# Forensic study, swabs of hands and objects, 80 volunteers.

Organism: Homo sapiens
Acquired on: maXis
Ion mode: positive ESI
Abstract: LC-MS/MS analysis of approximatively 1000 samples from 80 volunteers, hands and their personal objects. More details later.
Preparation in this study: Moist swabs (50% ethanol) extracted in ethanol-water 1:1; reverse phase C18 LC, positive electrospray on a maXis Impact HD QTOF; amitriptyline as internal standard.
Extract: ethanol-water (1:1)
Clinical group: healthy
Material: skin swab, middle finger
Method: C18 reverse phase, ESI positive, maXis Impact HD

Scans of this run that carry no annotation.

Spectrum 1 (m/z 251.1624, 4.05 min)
| m/z | rel. int. |
|---|---|
| 103.079 | 30 |
| 104.109 | 25 |
| 110.105 | 25 |
| 118.995 | 26 |
| 163.038 | 26 |
| 187.106 | 25 |
| 201.180 | 29 |
| 230.002 | 32 |
| 239.104 | 24 |
| 251.160 | 100 |

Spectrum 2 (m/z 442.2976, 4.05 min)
| m/z | rel. int. |
|---|---|
| 89.061 | 14 |
| 95.021 | 9 |
| 103.075 | 62 |
| 123.043 | 10 |
| 133.085 | 13 |
| 147.101 | 13 |
| 195.093 | 9 |
| 278.132 | 10 |
| 427.233 | 14 |
| 442.298 | 100 |

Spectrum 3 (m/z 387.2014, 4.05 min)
| m/z | rel. int. |
|---|---|
| 89.059 | 100 |
| 109.100 | 65 |
| 120.088 | 61 |
| 133.085 | 81 |
| 137.056 | 52 |
| 141.053 | 55 |
| 147.101 | 79 |
| 149.092 | 92 |
| 329.222 | 56 |
| 351.243 | 56 |

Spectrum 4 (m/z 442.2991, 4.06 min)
| m/z | rel. int. |
|---|---|
| 103.075 | 29 |
| 117.087 | 8 |
| 133.086 | 9 |
| 147.102 | 17 |
| 148.107 | 10 |
| 164.111 | 7 |
| 263.062 | 7 |
| 279.165 | 7 |
| 440.187 | 8 |
| 442.304 | 100 |

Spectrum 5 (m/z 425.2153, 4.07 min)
| m/z | rel. int. |
|---|---|
| 163.124 | 92 |
| 175.118 | 85 |
| 205.124 | 75 |
| 215.178 | 89 |
| 303.376 | 85 |
| 312.147 | 81 |
| 365.188 | 85 |
| 404.108 | 88 |
| 410.241 | 99 |
| 423.184 | 100 |

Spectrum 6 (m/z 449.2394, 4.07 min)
| m/z | rel. int. |
|---|---|
| 89.054 | 9 |
| 183.101 | 9 |
| 194.124 | 9 |
| 226.099 | 9 |
| 227.134 | 9 |
| 268.136 | 9 |
| 276.152 | 9 |
| 289.214 | 14 |
| 347.147 | 10 |
| 447.255 | 100 |

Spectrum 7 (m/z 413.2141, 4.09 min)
| m/z | rel. int. |
|---|---|
| 162.034 | 9 |
| 191.119 | 8 |
| 205.161 | 8 |
| 209.078 | 9 |
| 224.074 | 9 |
| 375.219 | 10 |
| 375.228 | 11 |
| 377.225 | 8 |
| 411.200 | 24 |
| 413.211 | 100 |

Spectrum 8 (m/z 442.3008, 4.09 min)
| m/z | rel. int. |
|---|---|
| 103.074 | 100 |
| 133.096 | 61 |
| 198.060 | 60 |
| 209.161 | 66 |
| 227.062 | 65 |
| 263.082 | 79 |
| 271.152 | 60 |
| 284.154 | 92 |
| 429.288 | 66 |
| 435.198 | 62 |

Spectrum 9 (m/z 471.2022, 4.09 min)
| m/z | rel. int. |
|---|---|
| 124.110 | 20 |
| 129.070 | 19 |
| 133.085 | 28 |
| 162.068 | 22 |
| 174.067 | 18 |
| 177.106 | 40 |
| 202.095 | 18 |
| 235.075 | 26 |
| 309.147 | 100 |
| 339.186 | 23 |

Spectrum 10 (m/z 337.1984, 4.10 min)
| m/z | rel. int. |
|---|---|
| 99.043 | 10 |
| 107.085 | 9 |
| 164.111 | 9 |
| 173.087 | 12 |
| 176.068 | 12 |
| 202.137 | 10 |
| 326.249 | 10 |
| 328.101 | 11 |
| 335.209 | 15 |
| 337.196 | 100 |

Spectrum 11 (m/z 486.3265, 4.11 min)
| m/z | rel. int. |
|---|---|
| 89.059 | 11 |
| 102.068 | 12 |
| 103.077 | 18 |
| 133.085 | 12 |
| 147.099 | 13 |
| 177.113 | 14 |
| 189.772 | 9 |
| 205.227 | 9 |
| 484.261 | 10 |
| 486.329 | 100 |

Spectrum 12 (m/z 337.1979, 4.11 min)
| m/z | rel. int. |
|---|---|
| 179.104 | 11 |
| 192.863 | 13 |
| 209.118 | 11 |
| 223.135 | 11 |
| 227.129 | 15 |
| 234.145 | 11 |
| 277.248 | 11 |
| 313.194 | 11 |
| 335.187 | 15 |
| 337.201 | 100 |

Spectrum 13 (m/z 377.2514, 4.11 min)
| m/z | rel. int. |
|---|---|
| 112.925 | 39 |
| 137.092 | 51 |
| 186.107 | 41 |
| 193.133 | 77 |
| 193.191 | 41 |
| 202.126 | 44 |
| 217.144 | 100 |
| 261.980 | 37 |
| 344.216 | 42 |
| 359.248 | 71 |

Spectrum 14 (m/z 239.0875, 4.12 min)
| m/z | rel. int. |
|---|---|
| 75.006 | 57 |
| 107.052 | 65 |
| 109.069 | 65 |
| 133.007 | 55 |
| 163.073 | 98 |
| 171.124 | 54 |
| 202.129 | 60 |
| 211.152 | 100 |
| 220.134 | 65 |
| 222.147 | 53 |

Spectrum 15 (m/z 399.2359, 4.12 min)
| m/z | rel. int. |
|---|---|
| 179.102 | 81 |
| 183.108 | 90 |
| 243.092 | 84 |
| 250.147 | 78 |
| 270.024 | 90 |
| 277.178 | 90 |
| 292.132 | 78 |
| 324.270 | 83 |
| 358.224 | 79 |
| 397.209 | 100 |

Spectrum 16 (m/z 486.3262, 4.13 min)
| m/z | rel. int. |
|---|---|
| 102.070 | 33 |
| 103.072 | 39 |
| 133.087 | 18 |
| 171.126 | 19 |
| 191.104 | 21 |
| 195.104 | 21 |
| 221.140 | 29 |
| 405.087 | 18 |
| 484.259 | 22 |
| 486.328 | 100 |

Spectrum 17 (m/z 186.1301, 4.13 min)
| m/z | rel. int. |
|---|---|
| 84.958 | 27 |
| 99.066 | 31 |
| 123.124 | 28 |
| 145.111 | 36 |
| 163.114 | 100 |
| 167.016 | 26 |
| 169.055 | 26 |
| 169.117 | 29 |
| 174.072 | 30 |
| 181.121 | 44 |

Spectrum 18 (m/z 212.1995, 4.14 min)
| m/z | rel. int. |
|---|---|
| 94.039 | 28 |
| 133.105 | 22 |
| 149.057 | 27 |
| 149.131 | 26 |
| 164.078 | 26 |
| 177.128 | 24 |
| 192.082 | 25 |
| 193.155 | 23 |
| 195.136 | 31 |
| 212.201 | 100 |

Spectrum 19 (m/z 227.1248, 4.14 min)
| m/z | rel. int. |
|---|---|
| 123.095 | 33 |
| 125.099 | 38 |
| 151.111 | 56 |
| 156.030 | 47 |
| 186.120 | 38 |
| 191.114 | 36 |
| 199.096 | 42 |
| 207.085 | 47 |
| 209.063 | 72 |
| 227.123 | 100 |

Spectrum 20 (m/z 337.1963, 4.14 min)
| m/z | rel. int. |
|---|---|
| 111.041 | 14 |
| 116.075 | 14 |
| 174.051 | 15 |
| 189.091 | 14 |
| 196.142 | 14 |
| 198.127 | 20 |
| 290.178 | 14 |
| 301.161 | 15 |
| 321.202 | 20 |
| 337.200 | 100 |

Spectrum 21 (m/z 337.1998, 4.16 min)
| m/z | rel. int. |
|---|---|
| 85.100 | 16 |
| 156.162 | 17 |
| 189.041 | 16 |
| 209.020 | 18 |
| 225.116 | 15 |
| 227.086 | 18 |
| 249.170 | 17 |
| 265.090 | 15 |
| 305.147 | 15 |
| 337.197 | 100 |

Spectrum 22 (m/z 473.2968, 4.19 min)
| m/z | rel. int. |
|---|---|
| 163.076 | 93 |
| 191.108 | 68 |
| 191.127 | 100 |
| 261.112 | 88 |
| 364.162 | 63 |
| 457.245 | 81 |
| 471.169 | 61 |
| 471.223 | 73 |
| 471.253 | 77 |
| 471.283 | 72 |

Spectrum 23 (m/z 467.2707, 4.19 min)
| m/z | rel. int. |
|---|---|
| 89.062 | 38 |
| 169.127 | 35 |
| 207.099 | 37 |
| 344.245 | 36 |
| 431.241 | 41 |
| 449.265 | 41 |
| 449.305 | 40 |
| 464.286 | 37 |
| 465.254 | 67 |
| 467.272 | 100 |

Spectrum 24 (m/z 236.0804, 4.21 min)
| m/z | rel. int. |
|---|---|
| 100.991 | 9 |
| 145.015 | 7 |
| 155.072 | 24 |
| 159.063 | 6 |
| 160.061 | 6 |
| 163.027 | 12 |
| 181.064 | 8 |
| 185.002 | 7 |
| 229.075 | 10 |
| 236.079 | 100 |

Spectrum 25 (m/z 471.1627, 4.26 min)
| m/z | rel. int. |
|---|---|
| 102.092 | 77 |
| 123.120 | 35 |
| 168.100 | 30 |
| 261.111 | 45 |
| 289.086 | 30 |
| 296.107 | 37 |
| 333.158 | 30 |
| 469.187 | 43 |
| 469.355 | 47 |
| 471.165 | 100 |

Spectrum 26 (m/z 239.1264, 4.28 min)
| m/z | rel. int. |
|---|---|
| 77.063 | 16 |
| 91.058 | 15 |
| 105.031 | 43 |
| 123.075 | 14 |
| 163.075 | 49 |
| 164.077 | 12 |
| 202.114 | 12 |
| 221.147 | 12 |
| 237.104 | 15 |
| 239.123 | 100 |

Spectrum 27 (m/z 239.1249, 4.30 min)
| m/z | rel. int. |
|---|---|
| 95.087 | 58 |
| 97.066 | 46 |
| 105.031 | 100 |
| 117.090 | 79 |
| 163.075 | 73 |
| 163.152 | 51 |
| 193.087 | 55 |
| 196.145 | 55 |
| 220.122 | 44 |
| 223.126 | 46 |

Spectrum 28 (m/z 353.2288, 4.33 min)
| m/z | rel. int. |
|---|---|
| 113.062 | 19 |
| 238.054 | 18 |
| 240.108 | 21 |
| 250.122 | 19 |
| 279.111 | 17 |
| 289.116 | 20 |
| 302.335 | 23 |
| 317.093 | 21 |
| 351.213 | 25 |
| 353.227 | 100 |

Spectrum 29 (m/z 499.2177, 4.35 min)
| m/z | rel. int. |
|---|---|
| 133.090 | 100 |
| 165.159 | 68 |
| 168.110 | 62 |
| 187.114 | 63 |
| 195.094 | 71 |
| 254.175 | 65 |
| 453.215 | 79 |
| 455.315 | 66 |
| 479.735 | 65 |
| 497.250 | 96 |

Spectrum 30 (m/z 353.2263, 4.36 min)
| m/z | rel. int. |
|---|---|
| 119.840 | 48 |
| 157.050 | 49 |
| 226.117 | 58 |
| 271.083 | 50 |
| 299.101 | 52 |
| 307.164 | 49 |
| 332.088 | 49 |
| 351.212 | 60 |
| 351.275 | 55 |
| 353.228 | 100 |

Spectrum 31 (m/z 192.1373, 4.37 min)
| m/z | rel. int. |
|---|---|
| 91.052 | 32 |
| 99.040 | 33 |
| 115.055 | 42 |
| 119.047 | 71 |
| 131.074 | 30 |
| 133.009 | 27 |
| 149.009 | 29 |
| 163.066 | 35 |
| 182.993 | 35 |
| 192.136 | 100 |

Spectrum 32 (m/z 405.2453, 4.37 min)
| m/z | rel. int. |
|---|---|
| 171.096 | 39 |
| 201.109 | 45 |
| 203.144 | 46 |
| 245.101 | 39 |
| 245.138 | 41 |
| 285.162 | 40 |
| 385.225 | 88 |
| 387.231 | 100 |
| 388.278 | 40 |
| 403.213 | 47 |

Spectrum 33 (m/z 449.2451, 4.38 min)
| m/z | rel. int. |
|---|---|
| 89.075 | 28 |
| 343.103 | 28 |
| 391.226 | 27 |
| 413.205 | 31 |
| 433.263 | 25 |
| 446.895 | 24 |
| 447.160 | 33 |
| 447.236 | 34 |
| 447.269 | 36 |
| 449.245 | 100 |

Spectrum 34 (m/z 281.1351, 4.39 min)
| m/z | rel. int. |
|---|---|
| 90.987 | 52 |
| 111.117 | 45 |
| 161.023 | 49 |
| 175.043 | 51 |
| 211.077 | 46 |
| 229.128 | 46 |
| 247.093 | 44 |
| 262.144 | 42 |
| 281.133 | 73 |
| 281.138 | 100 |

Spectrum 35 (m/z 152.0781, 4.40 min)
| m/z | rel. int. |
|---|---|
| 95.061 | 59 |
| 105.036 | 84 |
| 108.037 | 82 |
| 121.029 | 100 |
| 125.097 | 57 |
| 135.046 | 59 |
| 138.067 | 71 |
| 140.056 | 84 |
| 141.071 | 97 |
| 142.044 | 100 |

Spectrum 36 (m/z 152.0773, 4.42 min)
| m/z | rel. int. |
|---|---|
| 95.088 | 50 |
| 109.063 | 100 |
| 128.018 | 49 |
| 130.043 | 62 |
| 133.059 | 52 |
| 136.083 | 59 |
| 138.012 | 61 |
| 138.070 | 53 |
| 150.079 | 53 |
| 152.075 | 63 |

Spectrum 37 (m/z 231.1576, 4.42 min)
| m/z | rel. int. |
|---|---|
| 107.087 | 91 |
| 147.060 | 77 |
| 155.157 | 99 |
| 167.145 | 63 |
| 197.006 | 79 |
| 200.096 | 67 |
| 216.100 | 79 |
| 219.115 | 100 |
| 221.084 | 77 |
| 221.111 | 68 |

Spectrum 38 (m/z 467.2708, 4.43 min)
| m/z | rel. int. |
|---|---|
| 95.090 | 45 |
| 191.102 | 43 |
| 247.091 | 46 |
| 251.078 | 43 |
| 311.198 | 46 |
| 371.689 | 51 |
| 413.674 | 43 |
| 440.230 | 43 |
| 465.227 | 100 |
| 467.271 | 99 |

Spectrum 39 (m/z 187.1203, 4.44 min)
| m/z | rel. int. |
|---|---|
| 83.087 | 94 |
| 83.990 | 48 |
| 95.085 | 92 |
| 128.090 | 76 |
| 145.102 | 59 |
| 164.113 | 61 |
| 167.068 | 97 |
| 171.139 | 77 |
| 175.078 | 100 |
| 181.118 | 70 |

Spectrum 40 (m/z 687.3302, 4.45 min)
| m/z | rel. int. |
|---|---|
| 209.050 | 10 |
| 227.055 | 22 |
| 245.068 | 22 |
| 245.132 | 16 |
| 292.114 | 11 |
| 301.097 | 13 |
| 343.129 | 10 |
| 471.191 | 100 |
| 472.197 | 27 |
| 687.328 | 10 |

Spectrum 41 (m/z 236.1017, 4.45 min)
| m/z | rel. int. |
|---|---|
| 97.100 | 100 |
| 126.109 | 58 |
| 171.096 | 47 |
| 189.107 | 47 |
| 194.082 | 49 |
| 199.135 | 43 |
| 209.043 | 44 |
| 218.146 | 61 |
| 227.055 | 61 |
| 231.100 | 48 |

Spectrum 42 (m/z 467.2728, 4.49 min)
| m/z | rel. int. |
|---|---|
| 182.042 | 21 |
| 217.142 | 23 |
| 245.061 | 28 |
| 256.176 | 21 |
| 301.093 | 25 |
| 352.423 | 22 |
| 449.236 | 30 |
| 465.234 | 41 |
| 465.277 | 26 |
| 467.278 | 100 |

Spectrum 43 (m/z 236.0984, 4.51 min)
| m/z | rel. int. |
|---|---|
| 83.087 | 44 |
| 97.100 | 69 |
| 125.093 | 35 |
| 134.041 | 38 |
| 163.040 | 37 |
| 165.016 | 65 |
| 209.052 | 67 |
| 227.055 | 45 |
| 228.061 | 34 |
| 236.098 | 100 |

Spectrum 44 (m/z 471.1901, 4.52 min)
| m/z | rel. int. |
|---|---|
| 166.093 | 31 |
| 176.150 | 29 |
| 245.062 | 76 |
| 246.145 | 27 |
| 248.098 | 28 |
| 263.082 | 40 |
| 365.731 | 30 |
| 417.199 | 33 |
| 417.254 | 35 |
| 471.183 | 100 |

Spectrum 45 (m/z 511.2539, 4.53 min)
| m/z | rel. int. |
|---|---|
| 87.046 | 17 |
| 89.062 | 19 |
| 102.067 | 18 |
| 133.087 | 18 |
| 199.125 | 19 |
| 268.118 | 18 |
| 307.174 | 18 |
| 323.143 | 42 |
| 506.296 | 19 |
| 511.258 | 100 |

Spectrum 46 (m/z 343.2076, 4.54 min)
| m/z | rel. int. |
|---|---|
| 103.059 | 36 |
| 105.028 | 65 |
| 144.146 | 43 |
| 156.058 | 36 |
| 223.741 | 43 |
| 237.132 | 38 |
| 261.077 | 35 |
| 283.184 | 35 |
| 285.958 | 40 |
| 343.207 | 100 |

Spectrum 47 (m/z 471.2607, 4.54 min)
| m/z | rel. int. |
|---|---|
| 135.074 | 35 |
| 190.134 | 43 |
| 210.148 | 37 |
| 300.158 | 39 |
| 301.102 | 49 |
| 329.152 | 39 |
| 363.139 | 42 |
| 405.207 | 40 |
| 469.294 | 42 |
| 471.259 | 100 |

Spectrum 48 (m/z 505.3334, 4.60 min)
| m/z | rel. int. |
|---|---|
| 125.100 | 16 |
| 167.075 | 16 |
| 167.104 | 15 |
| 171.082 | 15 |
| 229.854 | 15 |
| 243.149 | 17 |
| 251.120 | 18 |
| 285.101 | 23 |
| 487.293 | 21 |
| 505.328 | 100 |

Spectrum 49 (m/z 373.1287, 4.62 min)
| m/z | rel. int. |
|---|---|
| 120.095 | 14 |
| 289.174 | 11 |
| 312.099 | 11 |
| 313.060 | 11 |
| 326.170 | 12 |
| 343.085 | 35 |
| 344.079 | 22 |
| 345.088 | 11 |
| 358.094 | 13 |
| 373.125 | 100 |

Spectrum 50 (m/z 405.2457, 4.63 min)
| m/z | rel. int. |
|---|---|
| 124.980 | 10 |
| 171.100 | 12 |
| 217.154 | 14 |
| 226.217 | 100 |
| 227.218 | 23 |
| 268.126 | 11 |
| 270.238 | 30 |
| 371.248 | 14 |
| 387.232 | 24 |
| 388.243 | 12 |

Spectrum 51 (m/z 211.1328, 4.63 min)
| m/z | rel. int. |
|---|---|
| 99.045 | 100 |
| 107.056 | 56 |
| 112.973 | 67 |
| 116.987 | 56 |
| 122.068 | 54 |
| 151.153 | 59 |
| 152.078 | 65 |
| 156.078 | 54 |
| 170.067 | 57 |
| 201.056 | 64 |

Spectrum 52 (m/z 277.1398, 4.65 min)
| m/z | rel. int. |
|---|---|
| 105.075 | 37 |
| 143.100 | 33 |
| 171.119 | 33 |
| 186.132 | 35 |
| 192.088 | 34 |
| 194.121 | 33 |
| 201.048 | 46 |
| 215.090 | 37 |
| 267.141 | 33 |
| 277.144 | 100 |

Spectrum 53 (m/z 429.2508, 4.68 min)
| m/z | rel. int. |
|---|---|
| 81.067 | 62 |
| 155.106 | 84 |
| 162.135 | 56 |
| 388.222 | 59 |
| 394.108 | 67 |
| 401.079 | 63 |
| 411.238 | 81 |
| 427.227 | 78 |
| 427.321 | 73 |
| 429.249 | 100 |

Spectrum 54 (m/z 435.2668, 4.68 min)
| m/z | rel. int. |
|---|---|
| 95.050 | 61 |
| 122.078 | 63 |
| 161.051 | 68 |
| 165.087 | 63 |
| 199.088 | 73 |
| 293.200 | 68 |
| 335.192 | 67 |
| 359.259 | 68 |
| 413.213 | 66 |
| 433.258 | 100 |

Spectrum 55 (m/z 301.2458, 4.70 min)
| m/z | rel. int. |
|---|---|
| 137.066 | 31 |
| 139.072 | 30 |
| 143.103 | 29 |
| 169.065 | 29 |
| 225.105 | 34 |
| 226.216 | 100 |
| 257.137 | 35 |
| 266.247 | 62 |
| 273.004 | 31 |
| 291.120 | 30 |

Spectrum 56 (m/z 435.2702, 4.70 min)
| m/z | rel. int. |
|---|---|
| 119.086 | 22 |
| 155.081 | 21 |
| 175.075 | 20 |
| 245.138 | 25 |
| 300.274 | 22 |
| 389.200 | 29 |
| 416.310 | 31 |
| 433.216 | 44 |
| 433.259 | 28 |
| 435.269 | 100 |

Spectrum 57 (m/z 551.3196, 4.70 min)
| m/z | rel. int. |
|---|---|
| 129.093 | 35 |
| 133.085 | 73 |
| 207.110 | 37 |
| 326.108 | 38 |
| 349.202 | 56 |
| 402.207 | 41 |
| 491.262 | 43 |
| 519.014 | 40 |
| 549.281 | 83 |
| 549.314 | 100 |

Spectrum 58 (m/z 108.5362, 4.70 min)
| m/z | rel. int. |
|---|---|
| 79.011 | 42 |
| 87.003 | 46 |
| 97.509 | 33 |
| 98.515 | 100 |

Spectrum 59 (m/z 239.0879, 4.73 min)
| m/z | rel. int. |
|---|---|
| 108.961 | 15 |
| 139.133 | 19 |
| 144.022 | 19 |
| 180.106 | 17 |
| 201.129 | 19 |
| 217.083 | 18 |
| 221.156 | 15 |
| 222.165 | 17 |
| 226.093 | 20 |
| 239.090 | 100 |

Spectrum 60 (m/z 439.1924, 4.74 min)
| m/z | rel. int. |
|---|---|
| 111.081 | 11 |
| 156.102 | 15 |
| 158.063 | 15 |
| 173.101 | 12 |
| 198.160 | 12 |
| 201.089 | 11 |
| 220.110 | 11 |
| 417.198 | 12 |
| 437.245 | 11 |
| 439.195 | 100 |

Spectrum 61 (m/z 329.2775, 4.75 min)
| m/z | rel. int. |
|---|---|
| 84.082 | 12 |
| 119.086 | 11 |
| 130.083 | 16 |
| 147.107 | 23 |
| 183.172 | 17 |
| 240.230 | 19 |
| 266.247 | 17 |
| 287.128 | 14 |
| 308.165 | 14 |
| 329.274 | 100 |

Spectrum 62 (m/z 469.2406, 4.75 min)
| m/z | rel. int. |
|---|---|
| 99.045 | 25 |
| 100.052 | 25 |
| 121.061 | 26 |
| 151.072 | 25 |
| 215.145 | 28 |
| 257.108 | 29 |
| 260.158 | 25 |
| 383.216 | 28 |
| 467.260 | 27 |
| 469.241 | 100 |

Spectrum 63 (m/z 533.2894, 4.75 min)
| m/z | rel. int. |
|---|---|
| 178.115 | 31 |
| 227.140 | 30 |
| 271.118 | 32 |
| 274.178 | 31 |
| 285.104 | 35 |
| 309.153 | 42 |
| 530.355 | 31 |
| 531.272 | 54 |
| 531.348 | 33 |
| 533.292 | 100 |

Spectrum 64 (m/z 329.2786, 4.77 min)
| m/z | rel. int. |
|---|---|
| 84.081 | 44 |
| 125.095 | 46 |
| 135.087 | 56 |
| 147.112 | 58 |
| 163.111 | 51 |
| 169.090 | 45 |
| 171.095 | 59 |
| 180.089 | 47 |
| 240.233 | 100 |
| 285.104 | 43 |

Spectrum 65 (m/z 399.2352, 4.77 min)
| m/z | rel. int. |
|---|---|
| 81.076 | 23 |
| 125.100 | 28 |
| 174.098 | 24 |
| 240.227 | 39 |
| 241.072 | 24 |
| 241.109 | 26 |
| 373.165 | 28 |
| 381.232 | 23 |
| 381.269 | 36 |
| 399.234 | 100 |

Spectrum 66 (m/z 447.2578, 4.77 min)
| m/z | rel. int. |
|---|---|
| 125.095 | 80 |
| 189.082 | 84 |
| 211.129 | 83 |
| 343.121 | 78 |
| 361.727 | 94 |
| 384.225 | 89 |
| 393.271 | 91 |
| 427.284 | 100 |
| 429.184 | 80 |
| 445.262 | 83 |

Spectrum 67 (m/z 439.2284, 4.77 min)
| m/z | rel. int. |
|---|---|
| 109.102 | 17 |
| 124.052 | 18 |
| 190.068 | 20 |
| 191.218 | 18 |
| 197.120 | 19 |
| 257.073 | 22 |
| 278.092 | 17 |
| 294.249 | 17 |
| 378.136 | 21 |
| 439.231 | 100 |

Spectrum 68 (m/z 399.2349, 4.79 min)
| m/z | rel. int. |
|---|---|
| 95.081 | 70 |
| 109.106 | 53 |
| 173.118 | 41 |
| 275.186 | 43 |
| 279.138 | 44 |
| 280.191 | 41 |
| 297.919 | 41 |
| 299.137 | 45 |
| 343.118 | 42 |
| 399.235 | 100 |

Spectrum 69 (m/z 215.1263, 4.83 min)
| m/z | rel. int. |
|---|---|
| 105.055 | 100 |
| 106.073 | 25 |
| 121.064 | 40 |
| 123.079 | 26 |
| 139.105 | 26 |
| 141.086 | 31 |
| 184.089 | 34 |
| 191.111 | 30 |
| 193.086 | 27 |
| 202.110 | 35 |

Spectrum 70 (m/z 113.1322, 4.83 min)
| m/z | rel. int. |
|---|---|
| 88.192 | 100 |

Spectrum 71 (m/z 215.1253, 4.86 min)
| m/z | rel. int. |
|---|---|
| 105.059 | 65 |
| 131.931 | 78 |
| 141.097 | 62 |
| 155.073 | 60 |
| 163.152 | 59 |
| 172.136 | 73 |
| 173.085 | 79 |
| 205.104 | 85 |
| 211.100 | 100 |
| 213.048 | 59 |

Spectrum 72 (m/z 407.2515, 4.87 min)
| m/z | rel. int. |
|---|---|
| 95.092 | 76 |
| 121.039 | 48 |
| 135.078 | 38 |
| 205.206 | 48 |
| 219.147 | 41 |
| 291.167 | 37 |
| 331.077 | 48 |
| 405.202 | 50 |
| 405.262 | 39 |
| 407.255 | 100 |

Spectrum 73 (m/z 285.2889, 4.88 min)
| m/z | rel. int. |
|---|---|
| 123.038 | 15 |
| 127.108 | 14 |
| 153.089 | 20 |
| 172.058 | 19 |
| 234.092 | 15 |
| 240.230 | 52 |
| 241.236 | 24 |
| 249.145 | 15 |
| 253.079 | 15 |
| 285.286 | 100 |

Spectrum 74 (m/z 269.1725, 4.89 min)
| m/z | rel. int. |
|---|---|
| 107.050 | 17 |
| 111.077 | 21 |
| 133.103 | 20 |
| 176.070 | 18 |
| 204.111 | 18 |
| 223.127 | 42 |
| 235.091 | 19 |
| 245.064 | 29 |
| 252.160 | 17 |
| 269.172 | 100 |

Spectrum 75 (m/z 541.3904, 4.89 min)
| m/z | rel. int. |
|---|---|
| 117.089 | 100 |
| 143.101 | 77 |
| 175.132 | 80 |
| 176.134 | 62 |
| 253.962 | 65 |
| 414.252 | 64 |
| 474.012 | 60 |
| 507.502 | 76 |
| 539.303 | 57 |
| 541.389 | 83 |

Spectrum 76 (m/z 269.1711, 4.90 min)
| m/z | rel. int. |
|---|---|
| 159.029 | 18 |
| 165.126 | 18 |
| 175.072 | 19 |
| 223.128 | 95 |
| 235.155 | 19 |
| 249.158 | 19 |
| 250.106 | 19 |
| 267.160 | 20 |
| 267.182 | 19 |
| 269.170 | 100 |

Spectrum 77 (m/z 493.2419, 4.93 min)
| m/z | rel. int. |
|---|---|
| 173.090 | 23 |
| 189.113 | 23 |
| 199.110 | 28 |
| 203.113 | 22 |
| 209.158 | 25 |
| 231.130 | 29 |
| 305.172 | 23 |
| 452.282 | 25 |
| 491.273 | 40 |
| 493.241 | 100 |

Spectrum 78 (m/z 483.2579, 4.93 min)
| m/z | rel. int. |
|---|---|
| 87.082 | 30 |
| 125.117 | 32 |
| 139.051 | 31 |
| 237.064 | 31 |
| 437.220 | 31 |
| 449.284 | 31 |
| 465.306 | 41 |
| 481.241 | 66 |
| 481.269 | 31 |
| 483.264 | 100 |

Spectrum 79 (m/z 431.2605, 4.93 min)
| m/z | rel. int. |
|---|---|
| 95.083 | 68 |
| 113.068 | 69 |
| 123.117 | 66 |
| 187.128 | 58 |
| 244.159 | 57 |
| 288.200 | 58 |
| 311.226 | 100 |
| 333.210 | 61 |
| 408.125 | 66 |
| 413.268 | 64 |

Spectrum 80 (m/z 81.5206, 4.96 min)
| m/z | rel. int. |
|---|---|
| 79.018 | 100 |

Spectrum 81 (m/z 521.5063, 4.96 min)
| m/z | rel. int. |
|---|---|
| 183.066 | 33 |
| 195.105 | 34 |
| 243.185 | 38 |
| 364.185 | 36 |
| 380.164 | 33 |
| 433.929 | 35 |
| 439.258 | 36 |
| 498.492 | 46 |
| 498.503 | 55 |
| 519.325 | 100 |

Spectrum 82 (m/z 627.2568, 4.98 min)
| m/z | rel. int. |
|---|---|
| 173.108 | 22 |
| 174.085 | 25 |
| 189.110 | 36 |
| 205.093 | 27 |
| 277.228 | 21 |
| 292.826 | 22 |
| 300.154 | 27 |
| 347.229 | 23 |
| 515.299 | 21 |
| 627.257 | 100 |

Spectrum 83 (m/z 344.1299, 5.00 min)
| m/z | rel. int. |
|---|---|
| 155.070 | 51 |
| 172.050 | 19 |
| 173.083 | 18 |
| 181.057 | 32 |
| 226.220 | 18 |
| 240.232 | 61 |
| 251.077 | 56 |
| 254.240 | 18 |
| 291.062 | 16 |
| 344.127 | 100 |

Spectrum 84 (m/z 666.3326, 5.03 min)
| m/z | rel. int. |
|---|---|
| 145.083 | 45 |
| 200.147 | 45 |
| 206.085 | 51 |
| 227.133 | 51 |
| 261.128 | 45 |
| 374.142 | 49 |
| 427.116 | 51 |
| 467.290 | 53 |
| 649.302 | 100 |
| 666.342 | 79 |

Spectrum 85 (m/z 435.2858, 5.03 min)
| m/z | rel. int. |
|---|---|
| 230.098 | 20 |
| 345.065 | 22 |
| 360.077 | 18 |
| 403.103 | 100 |
| 404.105 | 31 |
| 417.115 | 19 |
| 433.148 | 91 |
| 433.211 | 23 |
| 433.254 | 30 |
| 435.291 | 39 |

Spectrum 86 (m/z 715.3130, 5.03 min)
| m/z | rel. int. |
|---|---|
| 179.067 | 19 |
| 325.111 | 19 |
| 357.956 | 21 |
| 436.252 | 20 |
| 451.281 | 20 |
| 561.082 | 19 |
| 711.412 | 17 |
| 713.322 | 21 |
| 713.369 | 20 |
| 715.314 | 100 |

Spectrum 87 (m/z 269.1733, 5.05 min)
| m/z | rel. int. |
|---|---|
| 93.068 | 37 |
| 150.055 | 41 |
| 168.107 | 40 |
| 173.095 | 42 |
| 191.141 | 48 |
| 209.148 | 39 |
| 223.167 | 91 |
| 238.146 | 57 |
| 253.114 | 37 |
| 269.171 | 100 |

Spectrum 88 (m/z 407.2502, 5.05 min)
| m/z | rel. int. |
|---|---|
| 110.099 | 42 |
| 121.042 | 69 |
| 151.110 | 37 |
| 192.096 | 42 |
| 194.093 | 38 |
| 217.112 | 37 |
| 257.166 | 37 |
| 261.157 | 47 |
| 389.239 | 100 |
| 391.205 | 39 |

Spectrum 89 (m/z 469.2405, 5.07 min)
| m/z | rel. int. |
|---|---|
| 165.133 | 19 |
| 167.108 | 28 |
| 171.157 | 21 |
| 197.073 | 20 |
| 256.169 | 18 |
| 267.129 | 24 |
| 367.171 | 18 |
| 393.165 | 18 |
| 400.662 | 19 |
| 469.246 | 100 |

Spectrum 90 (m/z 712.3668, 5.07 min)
| m/z | rel. int. |
|---|---|
| 155.070 | 100 |
| 179.104 | 61 |
| 335.225 | 56 |
| 429.230 | 57 |
| 461.289 | 54 |
| 621.123 | 55 |
| 675.394 | 83 |
| 709.453 | 74 |
| 710.449 | 66 |
| 712.358 | 84 |

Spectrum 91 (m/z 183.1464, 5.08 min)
| m/z | rel. int. |
|---|---|
| 119.092 | 60 |
| 136.090 | 54 |
| 139.041 | 44 |
| 145.047 | 66 |
| 156.139 | 65 |
| 159.961 | 48 |
| 160.970 | 63 |
| 165.144 | 54 |
| 170.051 | 46 |
| 183.147 | 100 |

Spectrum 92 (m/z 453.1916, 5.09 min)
| m/z | rel. int. |
|---|---|
| 98.989 | 13 |
| 99.050 | 13 |
| 140.068 | 20 |
| 141.126 | 12 |
| 150.135 | 12 |
| 171.136 | 16 |
| 236.083 | 13 |
| 411.171 | 12 |
| 451.278 | 13 |
| 453.188 | 100 |

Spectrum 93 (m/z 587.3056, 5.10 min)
| m/z | rel. int. |
|---|---|
| 95.085 | 89 |
| 213.060 | 87 |
| 213.109 | 97 |
| 227.126 | 96 |
| 283.161 | 86 |
| 328.194 | 86 |
| 512.257 | 99 |
| 537.362 | 100 |
| 569.322 | 87 |
| 585.282 | 93 |

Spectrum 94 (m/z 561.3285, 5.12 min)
| m/z | rel. int. |
|---|---|
| 157.087 | 70 |
| 171.102 | 74 |
| 213.111 | 59 |
| 245.136 | 65 |
| 355.208 | 47 |
| 369.228 | 51 |
| 373.217 | 67 |
| 387.239 | 52 |
| 401.214 | 100 |
| 543.312 | 99 |

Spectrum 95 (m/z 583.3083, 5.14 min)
| m/z | rel. int. |
|---|---|
| 160.109 | 18 |
| 211.083 | 26 |
| 227.101 | 16 |
| 248.123 | 17 |
| 279.145 | 16 |
| 397.703 | 20 |
| 514.044 | 19 |
| 580.321 | 17 |
| 581.327 | 35 |
| 583.311 | 100 |

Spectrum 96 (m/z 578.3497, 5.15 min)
| m/z | rel. int. |
|---|---|
| 151.111 | 74 |
| 177.056 | 47 |
| 209.118 | 53 |
| 227.127 | 44 |
| 230.239 | 54 |
| 354.085 | 51 |
| 526.226 | 44 |
| 534.269 | 61 |
| 543.307 | 100 |
| 578.348 | 49 |

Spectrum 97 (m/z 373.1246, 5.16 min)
| m/z | rel. int. |
|---|---|
| 164.075 | 27 |
| 173.081 | 26 |
| 215.005 | 29 |
| 324.058 | 27 |
| 325.071 | 35 |
| 327.718 | 30 |
| 335.239 | 31 |
| 343.080 | 100 |
| 345.079 | 28 |
| 373.128 | 85 |

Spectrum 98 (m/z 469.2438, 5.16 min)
| m/z | rel. int. |
|---|---|
| 83.051 | 73 |
| 123.033 | 65 |
| 135.050 | 70 |
| 227.173 | 78 |
| 269.148 | 64 |
| 343.220 | 62 |
| 409.138 | 63 |
| 451.303 | 100 |
| 462.219 | 63 |
| 467.262 | 87 |

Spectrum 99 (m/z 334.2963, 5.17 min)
| m/z | rel. int. |
|---|---|
| 124.111 | 91 |
| 136.057 | 100 |
| 163.146 | 57 |
| 190.968 | 57 |
| 251.107 | 57 |
| 263.061 | 55 |
| 282.191 | 61 |
| 314.242 | 59 |
| 315.139 | 59 |
| 319.191 | 65 |

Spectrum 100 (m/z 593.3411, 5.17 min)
| m/z | rel. int. |
|---|---|
| 185.102 | 63 |
| 205.118 | 62 |
| 293.217 | 62 |
| 399.238 | 64 |
| 413.208 | 61 |
| 442.288 | 65 |
| 590.270 | 78 |
| 591.303 | 62 |
| 591.350 | 71 |
| 593.339 | 100 |
